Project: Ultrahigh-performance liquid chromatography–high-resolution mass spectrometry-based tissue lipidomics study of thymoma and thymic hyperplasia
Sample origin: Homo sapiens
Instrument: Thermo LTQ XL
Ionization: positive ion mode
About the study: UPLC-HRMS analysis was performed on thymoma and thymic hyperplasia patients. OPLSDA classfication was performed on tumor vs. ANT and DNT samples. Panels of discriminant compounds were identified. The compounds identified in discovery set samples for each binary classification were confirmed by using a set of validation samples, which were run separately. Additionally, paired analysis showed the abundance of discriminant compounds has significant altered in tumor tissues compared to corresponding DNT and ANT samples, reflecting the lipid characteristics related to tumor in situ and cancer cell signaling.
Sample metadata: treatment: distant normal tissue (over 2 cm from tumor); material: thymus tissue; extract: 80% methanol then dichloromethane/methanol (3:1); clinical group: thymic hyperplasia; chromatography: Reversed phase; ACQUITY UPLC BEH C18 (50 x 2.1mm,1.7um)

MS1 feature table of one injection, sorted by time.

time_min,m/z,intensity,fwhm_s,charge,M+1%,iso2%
14.41,166.086,3.4e3,8,-,-,-
14.41,190.105,3.2e3,71,-,-,-
14.41,111.055,2.8e3,20,-,-,-
14.41,774.635,2.8e3,9,-,-,-
14.43,429.419,1.4e4,85,-,-,-
14.43,494.565,5.7e3,42,-,-,-
14.43,739.628,4.9e3,35,-,-,-
14.43,660.639,4.8e3,34,-,-,-
14.43,781.674,3.6e3,19,-,-,-
14.43,685.435,2.9e3,13,-,-,-
14.43,136.062,2.8e3,37,-,-,-
14.44,790.687,9.7e3,9,1,43,38
14.44,828.698,3.5e3,26,-,-,-
14.44,436.349,3.4e3,10,-,-,-
14.44,197.027,3.0e3,23,-,-,-
14.44,761.647,2.9e3,19,-,-,-
14.44,384.391,2.8e3,17,-,-,-
14.44,124.039,2.8e3,9,-,-,-
14.46,198.299,1.0e4,18,-,-,-
14.46,200.170,6.8e3,9,-,-,-
14.48,100.075,4.5e3,11,-,-,-
14.48,809.623,3.2e3,17,-,-,-
14.48,730.584,3.2e3,10,-,-,-
14.48,1000.786,3.1e3,6,-,-,-
14.49,608.596,1.4e4,8,1,42,-
14.49,800.664,4.1e3,4,-,-,-
14.49,909.716,3.2e3,10,-,-,-
14.49,640.622,2.8e3,14,-,-,-
14.51,238.095,1.2e4,144,-,-,-
14.53,200.166,8.5e3,25,-,-,-
14.53,157.134,6.2e3,29,-,-,-
14.53,790.559,3.7e3,49,-,-,-
14.53,871.646,3.6e3,8,-,-,-
14.53,724.608,2.9e3,25,-,-,-
14.53,158.118,2.7e3,17,-,-,-
14.53,232.050,2.7e3,44,-,-,-
14.53,152.947,2.7e3,10,-,-,-
14.54,904.759,1.2e4,14,1,56,-
14.54,930.774,9.7e3,13,1,81,-
14.54,429.360,5.1e3,13,-,-,-
14.54,117.146,3.4e3,30,-,-,-
14.54,408.336,3.2e3,23,-,-,-
14.54,432.414,3.0e3,18,-,-,-
14.54,668.580,2.8e3,4,-,-,-
14.54,237.097,2.6e3,28,-,-,-
14.56,878.698,1.8e4,11,1,57,16
14.56,679.670,7.7e3,10,1,49,-
14.56,385.342,6.8e3,16,-,-,-
14.56,827.699,6.5e3,19,-,-,-
14.56,792.669,5.8e3,52,-,-,-
14.56,833.710,4.8e3,14,-,-,-
14.56,624.627,4.7e3,29,-,-,-
14.56,616.599,4.3e3,8,-,-,-
14.56,787.602,3.4e3,9,-,-,-
14.56,903.749,3.0e3,7,-,-,-
14.58,958.805,4.3e3,18,1,81,-
14.58,928.759,3.4e3,10,-,-,-
14.58,129.102,3.0e3,6,-,-,-
14.59,614.570,1.3e4,19,1,36,-
14.59,766.654,8.8e3,41,1,54,-
14.59,776.651,7.0e3,13,1,51,-
14.59,338.323,4.9e3,28,-,-,-
14.59,694.597,4.2e3,12,-,-,-
14.59,768.670,3.8e3,26,-,-,-
14.59,550.627,2.9e3,30,-,-,-
14.59,330.264,2.7e3,15,-,-,-
14.61,640.586,2.0e4,8,1,46,-
14.61,710.517,9.9e3,41,-,-,-
14.61,834.636,5.8e3,8,-,-,-
14.61,902.746,5.3e3,33,-,-,-
14.61,726.623,4.6e3,37,-,-,-
14.61,802.665,3.8e3,7,-,-,-
14.61,384.311,3.8e3,5,-,-,-
14.61,406.917,3.1e3,11,-,-,-
14.61,643.605,2.9e3,15,-,-,-
14.61,684.201,2.6e3,9,-,-,-
14.61,736.607,2.6e3,15,-,-,-
14.63,205.075,1.8e4,122,-,-,-
14.63,852.683,1.0e4,14,1,54,-
14.63,267.983,8.3e3,73,-,-,-
14.63,668.618,5.1e3,9,1,42,-
14.63,740.639,4.5e3,64,-,-,-
14.63,832.700,3.7e3,7,-,-,-
14.63,229.200,3.5e3,37,-,-,-
14.63,471.451,3.4e3,43,-,-,-
14.63,645.541,3.3e3,8,-,-,-
14.63,722.628,3.1e3,20,-,-,-
14.63,855.715,3.0e3,9,-,-,-
14.63,737.545,3.0e3,26,-,-,-
14.63,618.286,2.9e3,17,-,-,-
14.63,274.018,2.8e3,16,-,-,-
14.64,580.601,6.0e3,8,-,-,-
14.64,635.643,5.7e3,17,-,-,-
14.64,781.637,4.6e3,47,-,-,-
14.64,754.655,3.7e3,71,-,-,-
14.64,272.223,3.5e3,6,-,-,-
14.64,821.706,3.0e3,10,-,-,-
14.64,848.696,2.8e3,12,-,-,-
14.66,758.604,1.9e4,9,1,41,-
14.66,677.691,1.3e4,7,1,36,-
14.66,808.619,1.1e4,8,1,46,-
14.66,738.623,7.3e3,45,-,-,-
14.66,429.372,6.8e3,7,-,-,-
14.66,619.525,6.3e3,24,-,-,-
14.66,732.588,5.4e3,8,-,-,-
14.66,522.559,4.7e3,12,-,-,-
14.66,759.621,4.1e3,8,-,-,-
14.66,835.641,4.0e3,6,-,-,-
14.66,487.039,2.6e3,37,-,-,-
14.68,854.698,1.6e4,10,1,50,-
14.68,384.311,4.0e3,7,-,-,-
14.68,904.714,3.9e3,19,-,-,-
14.68,384.386,3.8e3,8,-,-,-
14.68,299.306,3.6e3,27,-,-,-
14.68,300.202,3.0e3,20,-,-,-
14.68,389.397,2.9e3,32,-,-,-
14.68,641.598,2.7e3,6,-,-,-
14.69,429.396,1.2e4,15,-,-,-
14.69,663.452,1.2e4,33,1,56,-
14.69,338.329,7.4e3,22,-,-,-
14.69,798.681,7.4e3,9,1,61,-
14.69,736.541,5.9e3,30,-,-,-
14.69,312.017,4.5e3,40,-,-,-
14.69,629.605,4.0e3,7,-,-,-
14.69,636.647,3.5e3,15,-,-,-
14.71,384.337,1.9e4,20,-,-,-
14.71,989.957,6.1e3,9,1,74,-
14.71,830.705,5.3e3,7,1,65,-
14.71,829.685,4.2e3,18,-,-,-
14.71,383.401,2.7e3,4,-,-,-
14.73,152.071,5.4e3,30,-,-,-
14.73,628.599,5.4e3,7,-,-,-
14.73,138.091,4.4e3,54,-,-,-
14.74,810.637,6.4e3,11,1,56,-
14.74,820.701,5.8e3,19,-,-,-
14.74,666.602,5.0e3,19,-,-,-
14.74,765.576,3.8e3,27,-,-,-
14.74,180.081,3.1e3,45,-,-,-
14.74,835.719,2.6e3,15,-,-,-
14.76,828.683,7.9e3,15,-,-,-
14.76,780.633,7.7e3,26,-,-,-
14.76,119.089,3.4e3,19,-,-,-
14.76,145.017,3.0e3,32,-,-,-
14.76,947.776,2.6e3,8,-,-,-
14.78,200.166,8.8e3,15,-,-,-
14.78,384.365,8.5e3,24,-,-,-
14.78,429.377,7.9e3,11,-,-,-
14.78,784.621,6.7e3,21,1,73,-
14.78,429.428,5.3e3,24,-,-,-
14.78,284.295,4.2e3,54,-,-,-
14.78,141.114,4.0e3,5,-,-,-
14.78,648.464,3.3e3,6,-,-,-
14.78,151.096,2.8e3,24,-,-,-
14.79,764.572,6.4e3,31,-,-,-
14.79,384.380,4.4e3,16,-,-,-
14.79,784.634,4.3e3,22,-,-,-
14.79,884.734,3.9e3,25,-,-,-
14.79,798.690,2.9e3,8,-,-,-
14.81,841.713,1.0e4,13,1,55,-
14.81,803.699,6.6e3,8,-,-,-
14.81,818.661,5.3e3,8,-,-,-
14.81,774.270,4.6e3,13,-,-,-
14.81,850.714,3.9e3,9,-,-,-
14.81,790.672,3.9e3,43,-,-,-
14.81,362.326,3.4e3,8,-,-,-
14.81,430.422,3.2e3,17,-,-,-
14.83,667.671,3.5e4,6,1,44,9
14.83,1046.792,7.6e3,28,-,-,-
14.83,664.459,6.0e3,13,-,-,-
14.83,572.440,5.4e3,10,-,-,-
14.83,428.391,4.4e3,11,-,-,-
14.83,178.159,3.6e3,16,-,-,-
14.83,880.714,3.4e3,13,-,-,-
14.83,721.644,3.2e3,25,-,-,-
14.83,426.320,2.6e3,12,-,-,-
14.84,604.601,1.8e4,7,1,30,-
14.84,198.299,1.3e4,22,-,-,-
14.84,644.594,1.1e4,7,1,50,-
14.84,844.679,8.1e3,13,1,39,-
14.84,244.191,6.0e3,8,-,-,-
14.84,816.732,5.4e3,5,-,-,-
14.84,1005.953,4.7e3,8,1,90,-
14.84,829.695,4.1e3,11,-,-,-
14.84,133.105,3.9e3,25,-,-,-
14.84,384.384,3.7e3,12,-,-,-
14.84,610.623,3.5e3,8,-,-,-
14.84,198.380,2.7e3,21,-,-,-
14.84,198.218,2.7e3,21,-,-,-
14.86,656.581,3.3e4,9,1,38,-
14.86,630.616,1.4e4,8,1,37,-
14.86,837.680,1.3e4,11,1,58,-
14.86,885.662,1.1e4,11,1,48,-
14.86,773.273,6.0e3,17,1,65,-
14.86,384.373,5.6e3,13,-,-,-
14.86,273.494,5.2e3,37,-,-,-
14.86,953.650,4.1e3,8,-,-,-
14.86,117.102,3.5e3,69,-,-,-
14.86,294.982,2.6e3,7,-,-,-
14.88,338.332,9.0e3,23,-,-,-
14.88,423.306,7.8e3,67,-,-,-
14.88,283.283,5.5e3,22,-,-,-
14.88,966.095,5.1e3,12,-,-,-
14.88,894.693,4.5e3,14,1,82,-
14.88,768.670,4.3e3,44,-,-,-
14.88,117.146,3.7e3,8,-,-,-
14.88,661.537,3.6e3,8,-,-,-
14.88,753.643,3.1e3,17,-,-,-
14.89,693.686,3.3e4,10,1,46,-
14.89,703.526,1.0e4,9,1,50,-
14.89,200.169,9.0e3,10,-,-,-
14.89,713.568,7.4e3,11,1,39,-
14.89,429.378,7.2e3,18,-,-,-
14.89,137.046,5.9e3,28,-,-,-
14.89,828.691,4.8e3,15,-,-,-
14.89,1047.794,4.4e3,17,-,-,-
14.89,789.681,4.0e3,8,-,-,-
14.89,171.067,4.0e3,75,-,-,-
14.89,730.547,3.8e3,11,-,-,-
14.89,128.070,3.7e3,8,-,-,-
14.89,139.050,3.6e3,45,-,-,-
14.89,618.302,3.6e3,12,-,-,-
14.89,1031.967,3.3e3,15,1,93,-
14.89,315.462,3.2e3,12,-,-,-
14.89,755.657,3.1e3,34,-,-,-
14.89,230.124,2.9e3,14,-,-,-
14.89,472.447,2.9e3,10,-,-,-
14.91,734.628,2.3e4,10,1,41,-
14.91,670.610,1.5e4,7,1,50,-
14.91,687.552,1.4e4,8,1,50,-
14.91,762.660,1.4e4,8,1,46,-
14.91,934.806,1.2e4,13,1,62,-
14.91,598.575,1.0e4,38,1,48,-
14.91,772.272,8.0e3,17,-,-,-
14.91,780.670,7.7e3,24,1,49,-
14.91,236.114,6.4e3,16,-,-,-
14.91,338.335,6.3e3,9,-,-,-
14.91,760.644,6.1e3,13,-,-,-
14.91,911.730,5.3e3,18,1,72,-
14.91,131.118,3.7e3,31,-,-,-
14.91,404.313,3.3e3,9,-,-,-
14.91,241.526,3.0e3,12,-,-,-
14.91,130.122,2.9e3,9,-,-,-
14.91,946.770,2.7e3,25,-,-,-
14.93,906.775,1.7e4,12,1,66,27
14.93,198.290,1.4e4,7,-,-,-
14.93,932.790,1.3e4,53,1,63,-
14.93,764.638,9.7e3,25,1,50,-
14.93,870.693,7.9e3,10,1,54,-
14.93,385.341,5.0e3,25,-,-,-
14.93,684.648,4.9e3,18,-,-,-
14.93,861.736,4.8e3,42,-,-,-
14.93,928.757,3.7e3,15,-,-,-
14.93,684.203,3.3e3,9,-,-,-
14.93,198.209,2.8e3,4,-,-,-
14.94,960.822,6.7e3,29,1,57,-
14.94,729.541,5.7e3,15,-,-,-
14.94,828.646,4.5e3,17,-,-,-
14.94,198.371,2.8e3,4,-,-,-
14.96,964.899,2.5e4,8,1,50,-
14.96,778.654,4.9e3,58,1,72,-
14.96,966.118,4.3e3,15,-,-,-
14.96,408.335,3.7e3,33,-,-,-
14.96,937.745,2.9e3,11,-,-,-
14.97,384.369,6.6e3,29,-,-,-
14.97,808.702,4.7e3,46,1,73,-
14.97,119.089,3.5e3,29,-,-,-
14.97,286.238,3.1e3,36,-,-,-
14.97,486.469,3.1e3,8,-,-,-
14.97,314.269,3.0e3,8,-,-,-
14.97,724.607,2.9e3,24,-,-,-
14.99,812.696,2.6e4,7,-,-,-
14.99,251.144,2.0e4,119,-,-,-
14.99,906.258,1.5e4,7,1,80,55
14.99,802.630,1.3e4,8,1,48,23
14.99,860.733,9.3e3,8,-,-,-
14.99,910.747,9.1e3,12,-,-,-
14.99,813.710,8.7e3,6,-,-,-
14.99,752.639,6.8e3,52,-,-,-
14.99,878.744,3.9e3,41,-,-,-
14.99,597.599,3.4e3,7,-,-,-
14.99,738.661,3.0e3,9,-,-,-
14.99,384.391,3.0e3,10,-,-,-
15.01,198.296,1.2e4,5,-,-,-
15.01,938.778,6.2e3,28,1,82,-
15.01,356.353,6.0e3,21,-,-,-
15.01,665.691,5.9e3,7,1,63,-
15.01,920.754,3.5e3,16,-,-,-
15.01,618.317,3.5e3,15,-,-,-
15.01,428.394,3.5e3,9,-,-,-
15.01,600.519,3.3e3,6,-,-,-
15.02,625.631,4.6e3,24,-,-,-
15.02,795.689,3.8e3,69,-,-,-
15.02,537.535,3.7e3,17,-,-,-
15.02,913.784,2.7e3,10,-,-,-
15.02,259.966,2.7e3,17,-,-,-
15.02,279.094,2.6e3,11,-,-,-
15.04,796.701,3.6e3,12,-,-,-
15.04,265.144,3.5e3,97,-,-,-
15.04,387.357,2.8e3,21,-,-,-
15.06,229.199,3.9e3,16,-,-,-
15.06,384.378,3.8e3,8,-,-,-
15.06,274.018,2.7e3,17,-,-,-
15.06,146.117,2.6e3,13,-,-,-
15.07,223.149,1.4e4,92,-,-,-
15.07,818.719,1.1e4,13,1,32,-
15.07,794.685,7.9e3,30,-,-,-
15.07,385.343,6.6e3,5,-,-,-
15.07,711.643,4.7e3,7,-,-,-
15.07,338.319,4.0e3,10,-,-,-
15.07,430.420,2.8e3,6,-,-,-
15.09,176.107,5.5e3,55,-,-,-
15.09,946.770,3.9e3,13,-,-,-
15.09,1071.327,3.8e3,18,1,70,-
15.09,117.138,3.3e3,25,-,-,-
15.11,384.365,5.9e3,9,-,-,-
15.11,213.005,5.5e3,41,-,-,-
15.11,618.616,4.7e3,9,-,-,-
15.11,658.610,3.5e3,9,-,-,-
15.11,753.642,3.2e3,7,-,-,-
15.11,837.736,2.9e3,7,-,-,-
15.12,384.337,1.8e4,27,-,-,-
15.12,681.685,7.7e3,8,1,65,-
15.12,385.361,5.0e3,31,-,-,-
15.12,948.784,4.7e3,37,-,-,-
15.12,339.334,4.6e3,52,-,-,-
15.12,117.102,3.8e3,6,-,-,-
15.12,610.623,3.7e3,17,-,-,-
15.12,385.363,3.6e3,18,-,-,-
15.12,471.451,3.6e3,13,-,-,-
15.12,294.982,3.3e3,53,-,-,-
15.12,139.058,3.3e3,4,-,-,-
15.12,186.149,2.9e3,10,-,-,-
15.12,494.565,2.8e3,11,-,-,-
15.12,918.721,2.6e3,17,-,-,-
15.14,829.714,1.9e4,12,1,47,-
15.14,624.628,8.3e3,17,-,-,-
15.14,668.653,4.8e3,7,-,-,-
15.14,145.017,3.2e3,28,-,-,-
15.14,768.701,2.7e3,6,-,-,-
15.16,804.683,7.7e3,11,-,-,-
15.16,244.191,7.4e3,26,-,-,-
15.16,908.791,6.5e3,16,1,63,-
15.16,830.699,6.0e3,16,-,-,-
15.16,662.643,4.9e3,12,-,-,-
15.16,675.675,3.7e3,31,-,-,-
15.16,909.715,3.6e3,19,-,-,-
15.16,822.717,3.6e3,31,-,-,-
15.16,944.819,2.9e3,12,-,-,-
15.16,187.047,2.8e3,18,-,-,-
15.16,726.623,2.6e3,9,-,-,-
15.17,384.386,4.9e3,28,-,-,-
15.17,881.718,4.1e3,7,-,-,-
15.17,384.311,4.0e3,49,-,-,-
15.17,384.382,3.8e3,8,-,-,-
15.17,724.644,3.6e3,10,-,-,-
15.17,696.614,3.1e3,9,-,-,-
15.19,670.633,7.4e3,26,-,-,-
15.19,936.822,5.6e3,8,1,58,-
15.19,272.222,4.0e3,71,-,-,-
15.19,464.372,2.9e3,16,-,-,-
15.19,663.531,2.9e3,6,-,-,-
15.21,596.596,6.1e3,63,-,-,-
15.21,565.566,5.5e3,26,-,-,-
15.21,786.636,5.3e3,11,1,49,-
15.21,273.494,4.5e3,19,-,-,-
15.21,212.149,3.7e3,23,-,-,-
15.21,384.392,3.1e3,6,-,-,-
15.21,488.393,3.0e3,27,-,-,-
15.21,760.620,2.9e3,7,-,-,-
15.22,642.602,2.1e4,38,1,51,-
15.22,940.795,1.4e4,25,1,72,-
15.22,685.616,1.2e4,20,-,-,-
15.22,856.714,7.2e3,17,-,-,-
15.22,880.714,6.4e3,11,-,-,-
15.22,786.658,4.7e3,18,-,-,-
15.22,812.651,4.3e3,15,1,79,-
15.22,166.086,4.2e3,38,-,-,-
15.22,917.720,4.1e3,26,-,-,-
15.22,429.438,3.7e3,13,-,-,-
15.22,793.674,3.6e3,22,-,-,-
15.22,892.706,3.4e3,19,-,-,-
15.22,300.202,3.0e3,10,-,-,-
15.22,330.264,2.8e3,15,-,-,-
15.24,200.166,8.9e3,34,-,-,-
15.24,647.557,8.8e3,24,-,-,-
15.24,404.313,3.4e3,9,-,-,-
15.24,753.642,3.1e3,8,-,-,-
15.24,689.568,2.7e3,16,-,-,-
15.26,429.392,1.2e4,25,-,-,-
15.26,608.632,8.6e3,8,-,-,-
15.26,339.337,4.3e3,29,-,-,-
15.26,880.758,2.7e3,8,-,-,-
15.26,963.840,2.6e3,4,-,-,-
15.27,684.613,2.6e4,21,-,-,-
15.27,679.706,1.3e4,7,1,46,-
15.27,384.371,6.9e3,27,-,-,-
15.27,959.809,4.3e3,15,-,-,-
15.27,194.118,3.7e3,33,-,-,-
15.27,831.701,3.4e3,14,-,-,-
15.27,430.422,3.0e3,18,-,-,-
